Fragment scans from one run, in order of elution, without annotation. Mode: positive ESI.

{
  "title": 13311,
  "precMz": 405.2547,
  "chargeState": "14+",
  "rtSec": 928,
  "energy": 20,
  "productMz": [43.0537, 57.0692, 67.0539, 71.0876, 124.9969, 184.0706, 255.2094, 262.2496, 264.2624, 405.2554],
  "height": [29, 16, 15, 11, 13, 100, 10, 29, 21, 41]
}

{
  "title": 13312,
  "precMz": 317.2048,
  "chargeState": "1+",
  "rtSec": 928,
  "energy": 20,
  "productMz": [59.0353, 75.0122, 90.0011, 145.0679, 145.8413, 202.1099, 202.9151, 271.2529, 308.9635, 317.2009],
  "height": [73, 24, 24, 24, 24, 24, 24, 24, 78, 100]
}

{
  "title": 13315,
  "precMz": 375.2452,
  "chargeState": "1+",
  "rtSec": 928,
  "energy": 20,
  "productMz": [43.0538, 128.0179, 144.0455, 153.1198, 168.2169, 179.7819, 185.2323, 217.8680, 267.9908, 375.2469],
  "height": [10, 2, 2, 2, 2, 2, 2, 2, 2, 100]
}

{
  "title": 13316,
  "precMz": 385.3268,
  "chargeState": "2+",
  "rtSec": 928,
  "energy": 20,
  "productMz": [41.0377, 44.0565, 57.0689, 69.0688, 82.0640, 86.0958, 184.0703, 236.2450, 265.2675, 369.3857],
  "height": [49, 45, 45, 55, 47, 53, 100, 59, 51, 45]
}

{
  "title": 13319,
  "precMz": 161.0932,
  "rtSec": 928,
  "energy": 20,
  "productMz": [51.0225, 96.0150, 105.0664, 131.0518, 135.8559],
  "height": [74, 14, 100, 14, 14]
}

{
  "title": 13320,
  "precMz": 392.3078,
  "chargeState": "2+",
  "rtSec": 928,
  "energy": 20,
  "productMz": [53.0355, 57.0693, 81.0661, 87.0980, 184.0706, 232.9638, 236.2324, 262.2494, 392.3108, 394.3206],
  "height": [35, 98, 32, 34, 99, 49, 53, 100, 100, 85]
}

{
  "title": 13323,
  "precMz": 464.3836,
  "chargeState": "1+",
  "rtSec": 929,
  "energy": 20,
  "productMz": [122.9806, 247.1344, 283.7899, 334.1642, 365.3004, 377.1891, 402.1284, 418.8225, 442.9570, 464.3839],
  "height": [5, 9, 2, 4, 4, 3, 4, 7, 3, 100]
}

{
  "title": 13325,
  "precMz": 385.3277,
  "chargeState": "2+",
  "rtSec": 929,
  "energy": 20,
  "productMz": [41.0376, 60.0440, 124.9980, 150.1282, 184.0701, 262.2495, 264.2675, 297.2388, 343.1328, 387.1659],
  "height": [48, 18, 41, 29, 100, 34, 86, 25, 17, 16]
}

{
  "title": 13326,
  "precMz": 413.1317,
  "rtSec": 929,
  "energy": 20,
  "productMz": [58.0634, 142.9378, 156.0100, 177.1608, 184.0704, 185.1313, 245.1871, 287.1344, 320.1919, 351.2003],
  "height": [13, 100, 16, 13, 14, 12, 14, 14, 8, 10]
}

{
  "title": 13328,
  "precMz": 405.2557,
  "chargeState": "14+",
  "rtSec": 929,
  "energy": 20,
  "productMz": [53.0370, 55.0531, 57.0697, 67.0517, 86.0955, 124.9972, 184.0700, 262.2483, 264.2657, 405.2570],
  "height": [11, 11, 48, 19, 28, 49, 100, 15, 51, 76]
}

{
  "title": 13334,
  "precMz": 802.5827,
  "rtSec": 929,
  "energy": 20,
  "productMz": [86.0949, 124.9980, 136.0458, 146.9803, 184.0707, 185.0749, 784.5718, 785.5825, 800.6708, 802.5815],
  "height": [3, 5, 6, 5, 100, 6, 11, 5, 6, 4]
}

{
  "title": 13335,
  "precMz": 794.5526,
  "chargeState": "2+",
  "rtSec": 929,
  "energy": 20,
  "productMz": [146.9796, 184.0704, 626.5762, 780.5472, 782.5547, 783.5592, 796.5180, 797.5285, 806.5663, 808.5663],
  "height": [26, 100, 12, 24, 11, 19, 11, 13, 11, 13]
}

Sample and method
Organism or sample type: Homo sapiens
Instrument: Bruker TIMS tof MS
Sample: material: urine; extract: FASP filtrate; chromatography: Reversed phase; Bruker Intensity Solo 1.8 C18-2 (2.1 × 100 mm 1.8 μm 90 Å); factor: Metabolite peak Area; sample source: Urine
Study: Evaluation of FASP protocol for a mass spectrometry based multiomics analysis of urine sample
